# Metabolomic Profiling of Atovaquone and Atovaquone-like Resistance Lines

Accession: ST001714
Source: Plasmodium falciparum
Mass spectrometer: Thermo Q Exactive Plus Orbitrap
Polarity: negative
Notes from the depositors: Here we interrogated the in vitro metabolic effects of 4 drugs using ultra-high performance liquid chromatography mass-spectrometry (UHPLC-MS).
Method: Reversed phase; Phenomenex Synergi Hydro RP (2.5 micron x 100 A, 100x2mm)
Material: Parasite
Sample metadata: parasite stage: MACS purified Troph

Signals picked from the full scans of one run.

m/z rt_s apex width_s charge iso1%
532.841 445 9.6e4 9 - -
172.134 446 2.5e5 7 1 12
291.989 446 2.1e5 10 - -
254.959 446 7.2e5 11 1 5
234.976 446 3.7e5 12 - -
292.915 446 3.5e5 6 - -
174.113 446 2.3e5 7 - -
198.918 446 2.3e5 11 - -
96.960 446 1.8e5 5 - -
260.976 446 1.1e5 7 - -
263.994 447 1.7e5 11 - -
96.964 447 1.5e5 4 - -
214.181 447 1.4e5 19 - -
336.887 447 1.2e5 6 - -
176.093 447 9.7e4 11 - -
249.978 448 3.2e5 8 - -
274.104 448 3.9e5 5 1 11
378.981 448 2.5e5 8 - -
372.081 448 1.5e5 4 - -
232.975 448 1.4e5 10 - -
349.054 449 1.7e5 10 - -
341.025 449 1.3e5 11 - -
272.187 449 9.5e4 12 - -
354.138 449 9.2e4 4 - -
158.939 449 6.8e5 12 - -
230.869 449 3.6e5 3 - -
484.987 449 2.3e5 6 - -
200.859 449 2.2e5 3 - -
348.158 449 2.0e5 4 1 12
210.901 449 1.6e5 5 - -
549.062 449 1.4e5 7 - -
386.114 449 1.2e5 4 - -
296.820 449 1.1e5 11 - -
500.069 449 9.9e4 5 - -
194.906 449 9.6e4 15 - -
402.092 450 6.6e5 5 1 10
162.931 450 6.3e5 4 - -
117.036 450 3.1e5 3 - -
119.032 450 3.0e5 4 1 11
164.927 450 2.8e5 3 - -
109.008 450 2.1e5 4 - -
139.038 450 1.9e5 4 - -
118.924 450 1.6e5 3 - -
137.043 450 1.3e5 3 - -
107.013 450 1.2e5 4 - -
165.035 450 1.1e5 4 - -
153.015 450 1.1e5 4 - -
345.276 450 7.0e5 4 1 20
122.976 450 6.3e5 8 - -
119.035 450 5.5e5 20 1 6
208.953 450 3.2e5 7 - -
142.972 450 2.9e5 4 - -
273.218 450 2.8e5 4 - -
144.968 450 2.3e5 3 - -
85.008 450 2.1e5 4 - -
129.015 450 2.0e5 3 - -
331.260 450 1.7e5 4 - -
280.239 450 1.6e5 4 - -
175.097 450 1.3e5 15 - -
190.971 450 1.3e5 3 - -
149.043 450 1.3e5 4 - -
111.007 450 1.2e5 2 - -
275.198 450 1.1e5 5 - -
125.023 450 1.0e5 3 - -
108.012 450 9.9e4 4 - -
219.087 450 9.5e4 8 - -
191.020 451 4.3e5 6 1 7
164.957 451 2.0e5 5 - -
202.987 451 1.2e5 5 - -
265.169 452 6.3e5 4 1 13
127.001 452 3.5e5 5 - -
211.074 452 2.9e5 4 1 10
264.952 452 1.8e5 6 - -
162.893 452 1.7e5 5 - -
208.074 452 1.3e5 5 - -
223.020 452 1.2e5 5 - -
156.895 452 1.0e5 6 - -
230.914 452 9.8e4 4 - -
322.171 452 9.6e4 2 - -
284.155 452 7.2e5 4 1 14
155.866 452 5.3e5 4 - -
110.976 452 4.6e5 8 - -
249.174 452 3.8e5 4 1 11
193.035 452 3.6e5 7 1 7
164.889 452 1.6e5 4 - -
88.988 452 1.6e5 5 - -
328.937 452 1.4e5 4 - -
159.894 452 1.4e5 5 - -
162.888 452 1.4e5 4 - -
160.893 452 1.2e5 5 - -
161.889 452 1.2e5 4 - -
210.090 452 1.1e5 7 - -
158.890 452 1.1e5 4 - -
250.158 452 9.9e4 4 - -
270.140 453 6.1e5 5 1 11
149.045 453 1.2e5 11 - -
178.857 453 1.1e5 8 - -
116.972 453 4.1e5 5 - -
252.905 453 2.1e5 6 - -
424.966 453 1.6e5 5 - -
